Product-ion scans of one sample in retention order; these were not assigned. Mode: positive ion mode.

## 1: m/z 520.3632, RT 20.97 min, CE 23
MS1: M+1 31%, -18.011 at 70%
- 103.1338 83
- 189.2440 70
- 200.1510 84
- 228.9647 94
- 272.1545 79
- 447.9071 100
- 500.8191 79

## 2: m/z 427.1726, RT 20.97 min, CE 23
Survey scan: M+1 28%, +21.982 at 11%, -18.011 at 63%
- 95.0855 2
- 147.8851 1
- 155.1430 3
- 228.9632 2
- 236.7930 1
- 427.1724 100

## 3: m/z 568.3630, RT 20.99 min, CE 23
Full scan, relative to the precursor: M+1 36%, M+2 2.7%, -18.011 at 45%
- 83.0479 11
- 90.0614 14
- 97.9671 12
- 102.9928 13
- 107.9672 13
- 170.8550 11
- 202.0893 23
- 228.9695 20
- 483.2702 100

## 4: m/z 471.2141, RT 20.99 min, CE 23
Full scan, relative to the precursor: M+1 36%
- 71.0611 1
- 179.8366 1
- 202.0658 2
- 220.2126 1
- 240.0169 1
- 366.1045 1
- 382.4500 1
- 405.3191 2
- 419.1302 2
- 471.2138 100

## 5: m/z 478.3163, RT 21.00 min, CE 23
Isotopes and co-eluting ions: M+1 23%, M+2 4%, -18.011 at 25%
- 53.8986 51
- 59.0425 49
- 180.9773 49
- 202.0893 100
- 215.8445 55
- 228.9647 84
- 393.3318 53
- 415.1438 58

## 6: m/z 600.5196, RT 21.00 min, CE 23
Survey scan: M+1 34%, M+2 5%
- 105.0586 56
- 144.8335 53
- 157.9193 55
- 202.0894 94
- 228.9579 60
- 228.9704 100
- 259.1664 58
- 419.1660 58
- 448.3969 60
- 498.9390 54

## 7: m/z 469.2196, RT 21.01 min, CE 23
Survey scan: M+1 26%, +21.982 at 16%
- 237.8138 2
- 238.1171 2
- 271.0586 2
- 341.1052 2
- 469.2195 100

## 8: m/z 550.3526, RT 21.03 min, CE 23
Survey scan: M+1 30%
- 91.0457 55
- 121.9627 50
- 149.9911 55
- 228.9593 76
- 228.9712 100

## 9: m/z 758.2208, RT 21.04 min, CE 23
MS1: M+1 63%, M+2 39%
- 221.0847 21
- 239.0951 24
- 281.0510 50
- 299.0615 100
- 341.0191 22
- 355.0698 56
- 359.0280 40
- 415.0363 54
- 429.0885 65
- 503.1073 60

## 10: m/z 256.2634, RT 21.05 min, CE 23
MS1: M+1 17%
- 256.2630 100

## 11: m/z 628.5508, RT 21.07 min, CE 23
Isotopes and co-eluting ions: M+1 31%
- 95.0325 73
- 137.0530 64
- 188.1250 70
- 228.9622 100
- 306.3212 74
- 592.4189 74
- 625.7824 88

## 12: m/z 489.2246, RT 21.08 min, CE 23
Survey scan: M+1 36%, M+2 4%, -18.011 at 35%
- 130.0334 1
- 228.9689 1
- 377.1870 1
- 433.2498 1
- 489.2242 100

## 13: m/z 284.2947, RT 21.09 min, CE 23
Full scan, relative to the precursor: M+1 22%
- 284.2944 100

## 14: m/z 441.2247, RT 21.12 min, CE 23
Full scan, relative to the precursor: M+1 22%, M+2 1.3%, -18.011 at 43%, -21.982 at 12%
- 441.2242 100
- 441.2979 4

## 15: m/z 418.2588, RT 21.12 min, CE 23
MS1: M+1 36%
- 63.0779 40
- 202.0893 76
- 228.9632 100
- 314.1223 37
- 388.9702 40

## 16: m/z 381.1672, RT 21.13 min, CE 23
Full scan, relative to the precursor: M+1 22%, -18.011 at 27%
- 212.9915 1
- 381.1670 100

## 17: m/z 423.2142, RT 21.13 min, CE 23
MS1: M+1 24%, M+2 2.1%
- 65.8838 1
- 89.0595 1
- 159.9982 1
- 228.9706 1
- 311.6996 1
- 363.7896 1
- 423.2140 100

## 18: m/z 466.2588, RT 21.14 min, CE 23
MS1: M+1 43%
- 62.0053 29
- 142.0685 28
- 164.1046 29
- 202.0894 62
- 203.8276 30
- 228.9667 100

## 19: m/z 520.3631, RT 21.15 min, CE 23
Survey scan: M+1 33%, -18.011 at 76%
- 200.0608 100
- 394.3109 88
- 398.1034 90

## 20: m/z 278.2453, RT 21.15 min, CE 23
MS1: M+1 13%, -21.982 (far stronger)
- 59.9852 9
- 122.1167 12
- 143.9315 11
- 202.0774 58
- 235.9411 10
- 268.7427 11
- 278.2454 100

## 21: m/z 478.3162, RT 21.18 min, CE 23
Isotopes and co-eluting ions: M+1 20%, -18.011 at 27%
- 62.2871 17
- 67.3729 18
- 95.2114 17
- 106.0566 16
- 160.3575 17
- 175.5792 17
- 202.0776 100
- 228.9674 33
- 263.5636 18
- 265.6617 18

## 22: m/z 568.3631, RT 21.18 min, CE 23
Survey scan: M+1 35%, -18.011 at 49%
- 122.1215 14
- 128.8524 13
- 162.1038 12
- 202.0778 74
- 228.9603 13
- 228.9732 18
- 392.9060 13
- 414.3706 13
- 483.2709 100

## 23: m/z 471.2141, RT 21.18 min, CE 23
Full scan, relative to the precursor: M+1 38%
- 58.0200 2
- 202.0779 9
- 203.0814 2
- 335.3776 1
- 405.3231 2
- 471.2143 100

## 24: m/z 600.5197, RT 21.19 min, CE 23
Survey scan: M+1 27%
- 79.8933 22
- 121.9439 23
- 133.0863 22
- 170.8541 20
- 202.0780 100
- 205.2314 22
- 348.0021 20
- 382.0406 21
- 415.2540 26
- 565.6950 20

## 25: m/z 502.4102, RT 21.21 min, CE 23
- 149.0447 49
- 193.8228 51
- 281.0513 64
- 299.0608 100
- 415.0360 93

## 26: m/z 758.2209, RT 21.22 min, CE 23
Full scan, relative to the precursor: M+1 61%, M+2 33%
- 149.0453 17
- 221.0848 18
- 239.0953 18
- 281.0511 55
- 299.0618 100
- 355.0702 45
- 359.0280 33
- 415.0369 57
- 429.0885 66
- 503.1072 47

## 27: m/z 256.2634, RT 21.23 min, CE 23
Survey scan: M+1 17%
- 256.2632 100

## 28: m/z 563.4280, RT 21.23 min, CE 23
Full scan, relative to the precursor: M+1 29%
- 563.4275 100

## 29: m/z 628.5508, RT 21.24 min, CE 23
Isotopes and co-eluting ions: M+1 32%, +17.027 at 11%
- 133.0860 60
- 186.7738 52
- 202.0892 100
- 228.9710 92
- 284.3295 54
- 295.8905 59
- 342.1917 54
- 466.7929 55
- 500.9377 55
- 528.4907 54

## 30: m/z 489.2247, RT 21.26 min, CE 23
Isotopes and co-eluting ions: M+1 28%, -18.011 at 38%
- 103.1353 1
- 228.9677 1
- 377.1874 1
- 433.2496 1
- 489.2243 100

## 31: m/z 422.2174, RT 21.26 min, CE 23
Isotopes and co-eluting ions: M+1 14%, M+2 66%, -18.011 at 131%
- 79.0143 38
- 88.9213 37
- 163.1351 40
- 202.0893 70
- 208.8826 34
- 260.7871 39
- 289.2699 39
- 363.7891 100
- 372.8047 41

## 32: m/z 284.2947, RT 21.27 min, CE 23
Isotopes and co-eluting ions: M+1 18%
- 284.2945 100

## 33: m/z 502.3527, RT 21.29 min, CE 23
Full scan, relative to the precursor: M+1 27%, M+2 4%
- 83.9654 43
- 149.0443 45
- 228.9689 94
- 281.0511 100
- 299.0613 94
- 369.0240 46
- 389.1784 43
- 415.0372 98

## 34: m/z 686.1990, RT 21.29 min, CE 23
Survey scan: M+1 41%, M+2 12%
- 341.0162 12
- 355.0696 32
- 356.0700 15
- 357.0680 23
- 359.0286 14
- 361.0268 20
- 429.0881 33
- 430.0886 26
- 431.0865 100
- 686.2008 11

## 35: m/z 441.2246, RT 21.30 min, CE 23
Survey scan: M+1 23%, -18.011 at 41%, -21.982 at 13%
- 441.2244 100
- 441.2981 3

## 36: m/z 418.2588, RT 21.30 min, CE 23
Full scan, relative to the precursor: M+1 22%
- 133.9019 83
- 228.9695 100
- 344.6926 92
- 345.9637 76

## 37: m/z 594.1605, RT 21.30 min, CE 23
- 66.8833 45
- 70.0773 51
- 90.9771 72
- 202.0894 100
- 270.8148 50
- 327.3361 58
- 526.2782 62

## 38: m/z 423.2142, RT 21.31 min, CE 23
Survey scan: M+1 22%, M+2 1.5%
- 89.0598 2
- 139.1596 1
- 198.8755 1
- 202.0658 1
- 228.9642 1
- 277.6982 1
- 310.3393 1
- 363.7891 1
- 381.7975 1
- 423.2138 100

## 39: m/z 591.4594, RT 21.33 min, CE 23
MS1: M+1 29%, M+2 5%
- 228.9622 1
- 591.4584 100

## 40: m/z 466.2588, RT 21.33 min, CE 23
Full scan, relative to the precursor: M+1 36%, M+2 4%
- 57.0396 41
- 100.8884 41
- 134.8658 43
- 228.9699 100
- 376.1770 40
- 381.1689 66
- 405.1135 43
- 439.8400 41

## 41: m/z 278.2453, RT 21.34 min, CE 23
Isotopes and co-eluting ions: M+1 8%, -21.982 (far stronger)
- 66.9313 11
- 100.9146 11
- 237.8131 11
- 239.2686 11
- 278.2456 100

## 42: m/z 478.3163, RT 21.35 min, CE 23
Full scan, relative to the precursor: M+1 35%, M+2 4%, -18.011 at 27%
- 88.8978 73
- 88.9756 88
- 130.9236 86
- 228.9700 100
- 229.9886 85
- 274.1424 86
- 334.1757 90

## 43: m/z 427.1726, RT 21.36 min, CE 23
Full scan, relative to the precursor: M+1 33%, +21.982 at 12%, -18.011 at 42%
- 57.0697 2
- 64.9083 1
- 81.0698 3
- 90.9768 1
- 95.0854 1
- 228.9632 2
- 404.0549 1
- 427.1723 100

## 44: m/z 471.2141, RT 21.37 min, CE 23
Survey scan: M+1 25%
- 53.0440 1
- 98.0317 1
- 191.0481 1
- 196.9105 1
- 237.1339 2
- 471.2140 100

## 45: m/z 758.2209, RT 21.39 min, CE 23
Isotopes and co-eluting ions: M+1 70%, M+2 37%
- 221.0841 23
- 239.0957 18
- 281.0510 44
- 299.0618 100
- 341.0190 15
- 355.0699 52
- 359.0284 37
- 415.0363 50
- 429.0878 79
- 503.1060 63

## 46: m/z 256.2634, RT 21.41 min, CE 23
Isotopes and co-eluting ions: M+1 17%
- 256.1861 1
- 256.2631 100

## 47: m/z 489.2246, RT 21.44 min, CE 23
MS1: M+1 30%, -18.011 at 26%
- 202.0777 3
- 228.9675 1
- 377.1884 1
- 433.2508 1
- 489.2247 100

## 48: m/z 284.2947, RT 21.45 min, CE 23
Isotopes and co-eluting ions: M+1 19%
- 284.2946 100

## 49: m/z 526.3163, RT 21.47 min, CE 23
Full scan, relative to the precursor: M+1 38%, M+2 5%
- 84.0930 9
- 84.9085 8
- 89.0598 11
- 91.8748 10
- 107.9668 16
- 110.0849 10
- 172.0358 8
- 327.2030 15
- 441.2241 100
- 469.8854 10

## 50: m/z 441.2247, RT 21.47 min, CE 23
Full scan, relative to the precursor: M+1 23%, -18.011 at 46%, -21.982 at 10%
- 441.1911 5
- 441.2243 100
- 441.2979 4

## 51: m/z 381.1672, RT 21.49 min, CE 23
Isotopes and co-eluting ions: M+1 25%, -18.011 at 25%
- 228.9656 1
- 381.1670 100

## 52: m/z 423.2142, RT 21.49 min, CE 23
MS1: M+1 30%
- 89.0598 1
- 101.9051 1
- 122.1236 1
- 177.1115 1
- 188.9958 1
- 228.9678 1
- 363.7899 1
- 381.7971 1
- 423.2139 100

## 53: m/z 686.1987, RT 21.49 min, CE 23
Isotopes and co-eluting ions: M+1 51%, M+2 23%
- 239.0948 11
- 355.0711 31
- 356.0698 20
- 357.0674 49
- 359.0285 22
- 361.0276 28
- 429.0892 50
- 430.0894 35
- 431.0857 100
- 686.2006 26

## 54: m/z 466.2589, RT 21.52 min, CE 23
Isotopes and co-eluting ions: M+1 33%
- 76.9045 48
- 128.8328 45
- 202.0893 83
- 228.9592 100
- 228.9730 85

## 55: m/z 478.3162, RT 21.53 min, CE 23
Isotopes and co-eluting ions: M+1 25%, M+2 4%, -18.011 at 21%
- 102.1198 75
- 228.9690 100
- 291.7601 68
- 332.9830 68

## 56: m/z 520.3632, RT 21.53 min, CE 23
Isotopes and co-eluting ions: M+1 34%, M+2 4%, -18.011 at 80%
- 59.0197 81
- 61.3097 82
- 97.3966 69
- 129.3487 77
- 130.4955 74
- 154.8356 74
- 181.4549 85
- 213.6140 64
- 397.1979 100

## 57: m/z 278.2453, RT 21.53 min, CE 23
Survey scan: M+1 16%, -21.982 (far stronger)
- 62.0754 13
- 68.9236 16
- 113.1517 14
- 160.0049 16
- 182.7843 14
- 278.2448 100

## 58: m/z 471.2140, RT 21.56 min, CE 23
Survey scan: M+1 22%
- 68.0215 2
- 70.9886 2
- 229.0640 1
- 344.3484 1
- 405.3224 2
- 471.2139 100

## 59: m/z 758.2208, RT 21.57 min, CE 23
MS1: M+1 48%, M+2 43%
- 149.0452 15
- 221.0847 16
- 281.0507 38
- 299.0615 100
- 341.0181 15
- 355.0699 36
- 359.0285 34
- 415.0361 38
- 429.0889 62
- 503.1068 54

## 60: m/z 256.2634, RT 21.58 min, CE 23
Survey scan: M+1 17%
- 256.2631 100

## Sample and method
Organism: Homo sapiens
MS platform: Thermo Orbitrap Exploris 240
Preparation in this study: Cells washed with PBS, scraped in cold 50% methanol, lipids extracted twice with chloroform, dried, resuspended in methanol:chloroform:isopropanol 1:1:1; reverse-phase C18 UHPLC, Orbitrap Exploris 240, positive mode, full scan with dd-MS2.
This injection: treatment: mock infection; time: 72 hours post infection; strain: HFF-hTERT fibroblasts; material: cultured fibroblast cells; chromatography: Reversed phase; Phenomenex Kinetex C18 (100 x 2.1mm,2.6um)
Dataset: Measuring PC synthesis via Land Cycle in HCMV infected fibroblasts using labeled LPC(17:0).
